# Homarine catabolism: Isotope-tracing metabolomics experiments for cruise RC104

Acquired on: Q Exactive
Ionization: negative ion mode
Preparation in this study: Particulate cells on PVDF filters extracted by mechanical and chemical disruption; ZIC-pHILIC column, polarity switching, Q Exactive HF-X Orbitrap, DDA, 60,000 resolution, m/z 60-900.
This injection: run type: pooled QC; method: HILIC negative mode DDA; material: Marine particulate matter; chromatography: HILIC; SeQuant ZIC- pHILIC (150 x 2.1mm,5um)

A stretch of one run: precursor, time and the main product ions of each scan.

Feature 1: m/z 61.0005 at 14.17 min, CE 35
M/Z	int
60.992	1000

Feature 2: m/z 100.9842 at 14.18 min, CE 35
M/Z	int
56.994	526
58.029	228
60.992	221
67.073	99
74.993	1000

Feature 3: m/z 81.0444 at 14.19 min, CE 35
M/Z	int
64.018	42
65.013	190
78.958	30
79.106	12
81.045	1000

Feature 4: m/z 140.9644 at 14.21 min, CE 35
M/Z	int
63.961	54
74.993	1000

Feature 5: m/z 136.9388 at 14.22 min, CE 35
M/Z	int
93.033	6
136.939	1000

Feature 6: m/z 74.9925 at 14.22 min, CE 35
M/Z	int
74.993	1000

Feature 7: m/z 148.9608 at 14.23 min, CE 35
M/Z	int
74.993	585
148.961	1000

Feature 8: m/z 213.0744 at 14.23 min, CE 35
M/Z	int
63.961	91
64.969	196
65.968	14
92.049	30
93.053	33
136.043	27
137.046	15
141.001	31
142.004	44
146.097	8
147.100	77
148.112	11
149.116	118
156.011	17
157.015	20
213.078	1000

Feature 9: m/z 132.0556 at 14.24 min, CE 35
M/Z	int
58.029	45
64.018	58
65.013	168
67.029	697
74.993	302
77.013	44
81.045	195
87.893	42
88.039	52
90.017	49
91.029	1000
93.000	72
105.045	336
132.056	898

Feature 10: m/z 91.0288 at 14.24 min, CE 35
M/Z	int
50.002	210
59.966	82
74.990	743
91.029	1000

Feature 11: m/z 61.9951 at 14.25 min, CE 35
M/Z	int
60.992	5
61.987	1000
61.995	288

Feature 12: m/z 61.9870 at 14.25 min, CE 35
M/Z	int
60.992	5
61.987	1000
61.995	281

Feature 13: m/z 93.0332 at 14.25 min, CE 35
M/Z	int
65.013	50
65.038	16
65.997	23
66.017	14
68.032	6
73.010	48
74.990	28
86.115	8
90.970	36
93.033	1000

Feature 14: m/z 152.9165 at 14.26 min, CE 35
M/Z	int
74.993	8
134.959	6
152.917	1000

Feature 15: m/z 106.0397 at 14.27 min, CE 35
M/Z	int
64.018	96
65.013	142
79.029	7
106.040	1000

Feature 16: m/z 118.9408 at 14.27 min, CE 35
M/Z	int
95.951	305
118.941	1000

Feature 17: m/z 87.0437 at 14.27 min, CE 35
M/Z	int
56.977	53
77.890	55
87.044	1000

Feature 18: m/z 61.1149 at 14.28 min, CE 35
M/Z	int
60.992	1000

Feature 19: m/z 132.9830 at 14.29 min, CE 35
M/Z	int
50.951	6
53.031	8
64.018	5
65.013	26
67.029	7
70.054	5
71.013	29
72.992	6
74.990	18
74.993	80
91.029	24
92.032	13
93.000	75
106.040	18
115.002	36
132.983	1000

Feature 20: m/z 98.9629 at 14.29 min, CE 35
M/Z	int
81.952	213
98.963	1000

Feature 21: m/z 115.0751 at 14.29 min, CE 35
M/Z	int
71.013	178
71.049	189
73.039	118
74.992	166
79.067	37
85.093	44
107.139	44
115.075	1000

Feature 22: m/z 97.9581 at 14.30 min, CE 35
M/Z	int
80.955	42
81.952	12
97.958	1000

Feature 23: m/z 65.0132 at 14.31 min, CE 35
M/Z	int
50.902	6
51.004	6
58.015	6
58.041	6
65.013	1000

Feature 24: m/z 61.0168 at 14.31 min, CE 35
M/Z	int
60.992	1000

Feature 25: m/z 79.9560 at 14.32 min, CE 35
M/Z	int
79.956	1000

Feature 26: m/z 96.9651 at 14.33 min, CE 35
M/Z	int
79.956	1000

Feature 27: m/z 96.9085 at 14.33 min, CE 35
M/Z	int
79.956	1000

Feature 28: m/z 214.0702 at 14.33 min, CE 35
M/Z	int
63.961	12
64.969	23
65.957	102
66.965	210
92.049	72
138.039	38
142.996	93
146.096	89
148.112	136
150.119	15
158.007	41
214.070	1000

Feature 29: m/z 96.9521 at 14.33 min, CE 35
M/Z	int
79.956	1000

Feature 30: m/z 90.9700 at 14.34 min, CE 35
M/Z	int
50.002	44
59.966	16
61.965	11
64.018	11
74.990	164
90.970	1000

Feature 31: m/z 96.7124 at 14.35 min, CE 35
M/Z	int
79.956	1000

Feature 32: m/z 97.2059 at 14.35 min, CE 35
M/Z	int
79.956	1000

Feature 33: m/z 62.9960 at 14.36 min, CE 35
M/Z	int
62.996	1000

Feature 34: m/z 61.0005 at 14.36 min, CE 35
M/Z	int
60.992	1000

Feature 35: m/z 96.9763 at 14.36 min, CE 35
M/Z	int
79.956	1000

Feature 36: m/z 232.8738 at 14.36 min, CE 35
M/Z	int
96.959	325
152.917	1000
170.927	76
232.874	504

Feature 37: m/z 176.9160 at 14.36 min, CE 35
M/Z	int
96.959	1000
176.916	41

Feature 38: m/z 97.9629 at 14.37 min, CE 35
M/Z	int
80.955	242
81.952	62
97.963	1000

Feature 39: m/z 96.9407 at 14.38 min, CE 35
M/Z	int
79.956	1000

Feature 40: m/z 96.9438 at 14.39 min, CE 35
M/Z	int
79.956	1000

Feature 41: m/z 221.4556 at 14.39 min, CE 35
M/Z	int
61.005	120
82.960	130
96.914	129
96.959	167
98.955	251
138.936	1000
139.936	241
140.932	826
140.940	258

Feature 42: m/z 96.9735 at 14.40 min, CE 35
M/Z	int
79.956	1000

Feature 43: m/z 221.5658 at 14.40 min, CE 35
M/Z	int
54.611	584
64.516	585
66.576	594
87.410	566
95.282	697
98.563	619
117.246	565
128.784	582
139.936	1000
147.402	555
166.029	626
184.711	620
186.584	645
202.271	506

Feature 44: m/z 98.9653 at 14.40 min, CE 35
M/Z	int
81.952	233
98.963	1000

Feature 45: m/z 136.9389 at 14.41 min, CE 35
M/Z	int
136.939	1000

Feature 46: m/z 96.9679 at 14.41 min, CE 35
M/Z	int
79.956	1000

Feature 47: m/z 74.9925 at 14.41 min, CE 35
M/Z	int
59.966	10
74.993	1000

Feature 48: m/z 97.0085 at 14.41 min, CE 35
M/Z	int
79.956	1000

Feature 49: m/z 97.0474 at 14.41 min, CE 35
M/Z	int
79.956	1000

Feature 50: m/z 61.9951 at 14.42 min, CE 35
M/Z	int
61.987	1000
61.995	368

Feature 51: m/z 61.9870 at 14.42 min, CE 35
M/Z	int
60.992	6
61.987	1000
61.995	360

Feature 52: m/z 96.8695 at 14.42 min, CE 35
M/Z	int
79.956	1000

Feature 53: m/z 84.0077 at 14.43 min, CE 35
M/Z	int
54.430	812
56.521	872
58.993	927
60.898	867
68.545	1000
69.761	926
72.706	855
72.762	881
72.809	908

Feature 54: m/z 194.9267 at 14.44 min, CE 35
M/Z	int
96.959	1000

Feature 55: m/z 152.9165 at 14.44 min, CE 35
M/Z	int
152.917	1000

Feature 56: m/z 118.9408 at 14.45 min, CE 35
M/Z	int
95.951	295
118.941	1000

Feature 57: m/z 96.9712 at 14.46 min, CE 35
M/Z	int
79.956	1000

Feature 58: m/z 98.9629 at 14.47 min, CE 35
M/Z	int
81.952	218
98.963	1000

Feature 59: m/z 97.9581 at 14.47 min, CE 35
M/Z	int
80.955	41
81.952	11
97.958	1000

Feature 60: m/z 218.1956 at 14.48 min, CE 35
M/Z	int
96.959	278
97.958	51
98.955	185
136.939	364
137.940	1000
138.936	828

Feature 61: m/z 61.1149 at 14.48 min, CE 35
M/Z	int
60.992	1000

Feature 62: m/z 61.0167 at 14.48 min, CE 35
M/Z	int
60.992	1000

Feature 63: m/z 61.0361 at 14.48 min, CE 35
M/Z	int
60.992	1000

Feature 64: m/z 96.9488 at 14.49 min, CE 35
M/Z	int
79.956	1000

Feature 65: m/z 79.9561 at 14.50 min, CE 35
M/Z	int
79.956	1000

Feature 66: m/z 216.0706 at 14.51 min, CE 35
M/Z	int
96.959	725
136.939	1000

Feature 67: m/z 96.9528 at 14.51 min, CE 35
M/Z	int
79.956	1000

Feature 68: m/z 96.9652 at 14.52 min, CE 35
M/Z	int
79.956	1000

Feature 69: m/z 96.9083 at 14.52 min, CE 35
M/Z	int
79.956	1000

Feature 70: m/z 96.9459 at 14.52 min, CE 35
M/Z	int
79.956	1000

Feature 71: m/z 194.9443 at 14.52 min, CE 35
M/Z	int
96.959	1000

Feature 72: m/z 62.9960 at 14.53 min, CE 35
M/Z	int
58.928	5
61.028	5
62.996	1000

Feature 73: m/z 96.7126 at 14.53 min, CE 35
M/Z	int
79.956	1000

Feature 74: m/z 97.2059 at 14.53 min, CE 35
M/Z	int
79.956	1000
